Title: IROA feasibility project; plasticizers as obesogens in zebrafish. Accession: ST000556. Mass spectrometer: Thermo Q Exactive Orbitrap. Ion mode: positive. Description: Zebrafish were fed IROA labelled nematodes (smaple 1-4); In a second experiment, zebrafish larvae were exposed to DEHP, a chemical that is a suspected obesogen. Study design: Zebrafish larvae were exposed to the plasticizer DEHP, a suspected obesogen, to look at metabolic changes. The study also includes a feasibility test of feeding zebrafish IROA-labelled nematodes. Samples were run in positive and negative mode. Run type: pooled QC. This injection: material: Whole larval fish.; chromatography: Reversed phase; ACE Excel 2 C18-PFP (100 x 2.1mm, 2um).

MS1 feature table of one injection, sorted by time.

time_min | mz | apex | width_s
8.43 | 131.036 | 1.6e5 | 2
8.43 | 89.507 | 1.6e5 | 2
8.43 | 222.083 | 1.5e5 | 2
8.43 | 231.060 | 1.4e5 | 3
8.43 | 201.112 | 1.3e6 | 2
8.43 | 183.102 | 6.1e5 | 2
8.43 | 264.196 | 5.9e5 | 2
8.43 | 395.168 | 4.1e5 | 3
8.43 | 125.096 | 3.8e5 | 2
8.43 | 258.018 | 1.5e5 | 3
8.43 | 168.110 | 1.4e5 | 2
8.43 | 219.122 | 8.8e5 | 2
8.43 | 273.167 | 2.0e5 | 4
8.44 | 241.105 | 4.3e5 | 2
8.44 | 111.541 | 2.7e5 | 4
8.44 | 88.023 | 4.7e5 | 39
8.45 | 271.115 | 2.4e5 | 2
8.45 | 167.106 | 1.9e5 | 3
8.45 | 354.529 | 8.6e5 | 5
8.47 | 354.193 | 1.4e6 | 5
8.47 | 169.076 | 1.5e5 | 2
8.47 | 215.127 | 1.1e6 | 2
8.47 | 197.117 | 3.1e5 | 2
8.47 | 233.137 | 2.9e5 | 2
8.47 | 156.559 | 2.9e5 | 2
8.47 | 255.119 | 2.0e5 | 2
8.47 | 179.106 | 1.5e5 | 2
8.48 | 279.170 | 2.6e5 | 2
8.48 | 357.235 | 1.7e5 | 2
8.48 | 184.133 | 5.9e5 | 2
8.48 | 224.126 | 3.1e5 | 3
8.50 | 116.018 | 2.5e5 | 2
8.50 | 530.788 | 2.5e5 | 5
8.51 | 132.029 | 1.1e6 | 2
8.51 | 88.039 | 9.1e5 | 2
8.51 | 160.024 | 8.3e5 | 2
8.51 | 129.007 | 6.5e5 | 2
8.51 | 197.008 | 4.0e5 | 2
8.51 | 213.018 | 3.2e5 | 2
8.51 | 127.526 | 2.9e5 | 2
8.51 | 150.023 | 2.5e5 | 2
8.51 | 74.024 | 2.5e5 | 2
8.51 | 313.071 | 1.9e5 | 2
8.51 | 138.515 | 1.8e5 | 2
8.51 | 175.013 | 1.4e5 | 2
8.51 | 129.554 | 2.4e5 | 2
8.51 | 188.549 | 1.7e5 | 2
8.51 | 200.017 | 1.7e5 | 2
8.51 | 147.018 | 1.5e5 | 2
8.52 | 141.062 | 8.8e5 | 2
8.52 | 97.101 | 4.4e5 | 2
8.52 | 107.085 | 2.3e5 | 2
8.52 | 161.117 | 2.3e5 | 2
8.52 | 152.570 | 1.4e5 | 2
8.52 | 181.084 | 3.2e5 | 3
8.52 | 95.086 | 2.2e5 | 2
8.52 | 141.564 | 1.4e5 | 3
8.52 | 159.102 | 1.4e5 | 2
8.53 | 158.557 | 9.3e5 | 2
8.53 | 236.149 | 5.7e5 | 2
8.53 | 264.180 | 2.3e5 | 2
8.53 | 306.190 | 1.9e5 | 4
8.53 | 278.159 | 1.7e5 | 3
8.53 | 149.552 | 9.0e5 | 2
8.53 | 170.065 | 7.7e5 | 2
8.53 | 115.075 | 1.8e5 | 4
8.54 | 283.115 | 5.2e5 | 2
8.54 | 329.156 | 1.4e5 | 2
8.56 | 152.070 | 2.3e5 | 2
8.57 | 145.549 | 5.3e5 | 2
8.57 | 168.565 | 3.7e5 | 2
8.57 | 279.170 | 1.4e5 | 2
8.57 | 140.068 | 1.3e6 | 4
8.57 | 111.080 | 1.1e6 | 2
8.57 | 129.091 | 1.0e6 | 2
8.57 | 139.076 | 8.3e5 | 2
8.57 | 197.078 | 7.9e5 | 2
8.57 | 148.554 | 7.4e5 | 2
8.57 | 83.086 | 6.7e5 | 2
8.57 | 127.539 | 5.2e5 | 2
8.57 | 254.069 | 5.1e5 | 2
8.57 | 137.046 | 2.9e5 | 2
8.57 | 387.133 | 2.7e5 | 2
8.57 | 214.583 | 2.6e5 | 2
8.57 | 270.043 | 1.6e5 | 2
8.57 | 219.060 | 1.6e5 | 2
8.57 | 269.034 | 1.4e5 | 2
8.58 | 341.158 | 1.7e5 | 2
8.58 | 221.078 | 1.5e5 | 5
8.59 | 169.086 | 8.6e5 | 2
8.59 | 191.068 | 2.6e5 | 2
8.59 | 216.123 | 1.9e5 | 3
8.60 | 181.086 | 3.0e5 | 2
8.60 | 263.106 | 2.0e5 | 2
8.60 | 89.507 | 1.9e5 | 15
8.60 | 91.027 | 9.3e5 | 199
8.61 | 235.094 | 1.0e6 | 2
8.61 | 213.112 | 4.9e5 | 3
8.61 | 295.114 | 1.6e5 | 2
8.61 | 167.107 | 1.5e5 | 3
8.62 | 258.169 | 2.9e5 | 3
8.62 | 230.138 | 2.1e5 | 2
8.62 | 313.162 | 2.1e5 | 3
8.62 | 149.552 | 5.4e5 | 2
8.62 | 120.044 | 5.1e5 | 3
8.62 | 170.065 | 5.1e5 | 2
8.62 | 138.055 | 4.6e5 | 3
8.62 | 143.070 | 2.9e5 | 2
8.62 | 125.060 | 1.6e5 | 2
8.63 | 241.104 | 1.1e6 | 2
8.63 | 158.557 | 4.8e5 | 2
8.63 | 280.154 | 4.7e5 | 2
8.63 | 236.149 | 2.1e5 | 2
8.65 | 215.127 | 1.6e5 | 2
8.66 | 271.115 | 5.0e5 | 2
8.66 | 279.170 | 2.3e5 | 2
8.66 | 149.045 | 4.0e5 | 5
8.66 | 190.071 | 2.3e5 | 5
8.67 | 167.055 | 2.5e5 | 5
8.67 | 82.022 | 1.6e5 | 15
8.67 | 209.058 | 1.8e5 | 2
8.68 | 216.159 | 6.3e5 | 2
8.68 | 153.091 | 5.1e5 | 2
8.68 | 146.054 | 3.6e5 | 2
8.68 | 202.144 | 2.0e5 | 3
8.68 | 134.546 | 1.9e5 | 2
8.69 | 143.106 | 8.8e5 | 2
8.69 | 125.096 | 5.4e5 | 2
8.69 | 329.157 | 3.9e5 | 2
8.69 | 152.570 | 1.4e5 | 2
8.70 | 141.062 | 1.5e5 | 2
8.70 | 283.115 | 2.5e5 | 3
8.72 | 111.020 | 8.3e5 | 47
8.72 | 189.065 | 6.3e5 | 2
8.72 | 139.052 | 2.4e5 | 2
8.73 | 243.122 | 1.9e5 | 2
8.73 | 363.237 | 1.8e5 | 3
8.73 | 223.093 | 6.9e5 | 3
8.73 | 183.102 | 3.8e5 | 4
8.73 | 161.059 | 2.9e5 | 2
8.73 | 246.169 | 2.4e5 | 3
8.73 | 165.091 | 1.8e5 | 2
8.73 | 181.099 | 1.4e5 | 2
8.73 | 218.138 | 1.4e5 | 2
8.73 | 137.096 | 3.3e5 | 4
8.73 | 119.086 | 2.0e5 | 4
8.74 | 116.071 | 8.5e5 | 2
8.74 | 212.118 | 5.6e5 | 2
8.74 | 195.099 | 1.9e5 | 2
8.74 | 196.094 | 1.4e5 | 3
8.74 | 147.062 | 1.4e5 | 2
8.75 | 89.507 | 1.8e5 | 4
8.75 | 169.086 | 3.6e5 | 3
8.76 | 239.127 | 1.5e5 | 2
8.76 | 157.538 | 1.7e5 | 2
8.76 | 89.060 | 2.1e5 | 2
8.76 | 150.568 | 1.7e5 | 2
8.77 | 87.044 | 1.1e6 | 2
8.77 | 475.184 | 7.4e5 | 1
8.77 | 481.202 | 7.2e5 | 2
8.77 | 264.180 | 3.7e5 | 2
8.77 | 263.085 | 3.4e5 | 2
8.77 | 150.053 | 3.3e5 | 3
8.77 | 257.080 | 2.6e5 | 2
8.77 | 141.563 | 2.5e5 | 3
8.77 | 146.117 | 1.6e5 | 2
8.77 | 503.184 | 1.4e5 | 2
8.77 | 209.117 | 1.4e5 | 3
8.77 | 155.107 | 1.1e6 | 2
8.77 | 298.096 | 5.1e5 | 3
8.77 | 212.023 | 3.7e5 | 2
8.77 | 111.541 | 3.1e5 | 3
8.77 | 313.060 | 2.4e5 | 2
8.77 | 147.049 | 2.0e5 | 2
8.77 | 138.044 | 1.9e5 | 2
8.77 | 162.076 | 1.7e5 | 2
8.77 | 170.996 | 1.6e5 | 2
8.77 | 314.067 | 1.5e5 | 2
8.77 | 160.553 | 1.5e5 | 2
8.77 | 257.068 | 1.4e5 | 3
8.77 | 208.096 | 6.9e5 | 2
8.77 | 107.049 | 4.0e5 | 2
8.77 | 404.556 | 2.6e5 | 5
8.77 | 180.065 | 1.4e5 | 2
8.78 | 153.091 | 2.6e5 | 3
8.78 | 166.086 | 1.4e5 | 3
8.79 | 180.159 | 1.0e6 | 3
8.79 | 107.070 | 1.0e6 | 3
8.79 | 89.060 | 3.5e5 | 3
8.79 | 208.190 | 4.5e5 | 3
8.79 | 130.562 | 2.2e5 | 3
8.79 | 142.070 | 1.9e5 | 3
8.79 | 194.175 | 1.7e5 | 3
8.79 | 156.042 | 1.7e5 | 25
8.80 | 213.160 | 1.8e5 | 2
8.81 | 70.012 | 8.1e5 | 47
8.81 | 319.128 | 3.2e5 | 2
8.82 | 112.018 | 2.7e5 | 93
8.82 | 89.507 | 1.8e5 | 3
8.83 | 155.107 | 1.2e6 | 2
